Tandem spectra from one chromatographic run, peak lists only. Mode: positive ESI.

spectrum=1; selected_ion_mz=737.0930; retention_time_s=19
ion 70.0652: 1
ion 116.0703: 37
ion 117.0731: 2
ion 145.0492: 1
ion 540.0060: 2
ion 621.8770: 1
ion 622.0286: 100
ion 623.0309: 16
ion 624.0358: 2
END

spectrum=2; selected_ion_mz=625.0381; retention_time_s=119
ion 393.9709: 2
ion 413.9766: 1
ion 415.9724: 1
ion 455.9887: 2
ion 475.9942: 2
ion 477.9894: 4
ion 540.0057: 10
ion 541.0087: 1
ion 558.0162: 4
ion 622.0291: 100
ion 623.0320: 18
END

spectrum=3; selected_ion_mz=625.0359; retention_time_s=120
ion 393.9707: 2
ion 413.9760: 1
ion 415.9716: 2
ion 455.9876: 2
ion 475.9936: 3
ion 477.9883: 5
ion 540.0057: 11
ion 541.0088: 1
ion 558.0161: 4
ion 622.0290: 100
ion 623.0314: 19
END

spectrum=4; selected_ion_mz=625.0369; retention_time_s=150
ion 393.9698: 2
ion 413.9761: 1
ion 415.9720: 1
ion 455.9873: 2
ion 475.9935: 2
ion 477.9880: 4
ion 540.0049: 10
ion 541.0084: 1
ion 558.0165: 4
ion 622.0289: 100
ion 623.0313: 18
END

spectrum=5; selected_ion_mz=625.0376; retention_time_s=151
ion 331.9533: 1
ion 393.9699: 2
ion 413.9763: 2
ion 415.9727: 1
ion 455.9868: 2
ion 475.9931: 2
ion 477.9893: 4
ion 540.0057: 11
ion 541.0100: 1
ion 558.0172: 4
ion 622.0292: 100
ion 623.0319: 18
END

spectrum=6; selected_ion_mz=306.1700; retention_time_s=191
ion 72.0791: 14
ion 98.0611: 20
ion 114.1023: 36
ion 115.0891: 18
ion 131.1283: 85
ion 137.0589: 13
ion 157.1090: 100
ion 201.0548: 36
ion 205.0667: 13
ion 235.0768: 17
ion 250.0636: 15
ion 264.0775: 13
ion 265.0874: 33
ion 280.0727: 16
ion 292.0724: 35
ion 293.0468: 13
ion 293.0790: 52
ion 297.1125: 12
END

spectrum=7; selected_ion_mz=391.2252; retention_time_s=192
ion 70.0635: 64
ion 115.0857: 19
ion 120.0787: 39
ion 141.1044: 25
ion 149.0160: 22
ion 153.1015: 89
ion 158.0943: 28
ion 169.0959: 54
ion 175.0910: 25
ion 183.1499: 35
ion 201.1059: 82
ion 203.0876: 24
ion 211.1432: 26
ion 212.1392: 27
ion 229.1028: 23
ion 255.1437: 100
ion 256.1490: 28
ion 272.1727: 30
END

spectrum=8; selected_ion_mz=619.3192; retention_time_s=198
ion 110.0713: 6
ion 289.9423: 6
ion 308.1723: 5
ion 331.9552: 10
ion 351.9604: 7
ion 353.9553: 4
ion 393.9701: 18
ion 413.9771: 14
ion 415.9722: 14
ion 455.9868: 19
ion 457.9839: 5
ion 475.9925: 20
ion 477.9886: 38
ion 495.7607: 6
ion 531.2778: 4
ion 540.0053: 100
ion 541.0081: 9
ion 558.0159: 37
END

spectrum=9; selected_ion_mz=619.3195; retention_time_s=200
ion 110.0705: 6
ion 289.9425: 5
ion 308.1719: 7
ion 331.9543: 9
ion 351.9603: 7
ion 393.9708: 18
ion 413.9774: 13
ion 415.9711: 14
ion 422.2141: 6
ion 455.9883: 18
ion 457.9828: 5
ion 475.9942: 22
ion 477.9900: 38
ion 495.7613: 8
ion 531.2802: 5
ion 540.0063: 100
ion 541.0093: 10
ion 558.0158: 34
END

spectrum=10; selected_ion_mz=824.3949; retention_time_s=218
ion 147.0766: 7
ion 209.0925: 6
ion 217.1342: 24
ion 226.1190: 7
ion 244.1291: 100
ion 245.1312: 14
ion 337.1511: 72
ion 338.1546: 16
ion 345.1918: 9
ion 373.1895: 5
ion 434.2037: 13
ion 488.2516: 18
ion 489.2556: 5
ion 553.2773: 33
ion 554.2838: 11
ion 581.2706: 26
ion 582.2755: 11
ion 824.3976: 7
END

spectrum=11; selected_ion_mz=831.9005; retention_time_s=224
ion 209.0954: 6
ion 217.1360: 9
ion 226.1191: 19
ion 233.1271: 9
ion 244.1297: 100
ion 245.1324: 14
ion 337.1497: 38
ion 338.1643: 6
ion 354.1742: 15
ion 434.2016: 8
ion 470.2412: 7
ion 488.2446: 8
ion 569.2696: 7
ion 579.2839: 9
ion 580.2883: 7
ion 597.2631: 15
ion 598.2711: 9
ion 823.4133: 8
END

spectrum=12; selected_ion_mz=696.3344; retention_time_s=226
ion 120.0812: 12
ion 181.0962: 4
ion 217.1329: 7
ion 226.1184: 7
ion 244.1291: 24
ion 245.1322: 8
ion 324.1618: 5
ion 328.1602: 6
ion 341.1816: 100
ion 342.1855: 20
ion 425.2113: 9
ion 453.2169: 10
ion 470.2410: 5
ion 488.2531: 6
ion 489.2485: 7
END

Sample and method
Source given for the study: food metagenome
MS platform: maXis
Preparation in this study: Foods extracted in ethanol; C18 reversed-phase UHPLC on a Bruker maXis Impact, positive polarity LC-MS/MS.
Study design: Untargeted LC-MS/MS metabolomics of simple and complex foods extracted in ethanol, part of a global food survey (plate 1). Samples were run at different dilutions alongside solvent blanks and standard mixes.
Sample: method: C18 RP-UHPLC, positive mode, maXis Impact; dose: 10x dilution; extract: ethanol; material: food
Dataset: FOOD Project - Plate 1
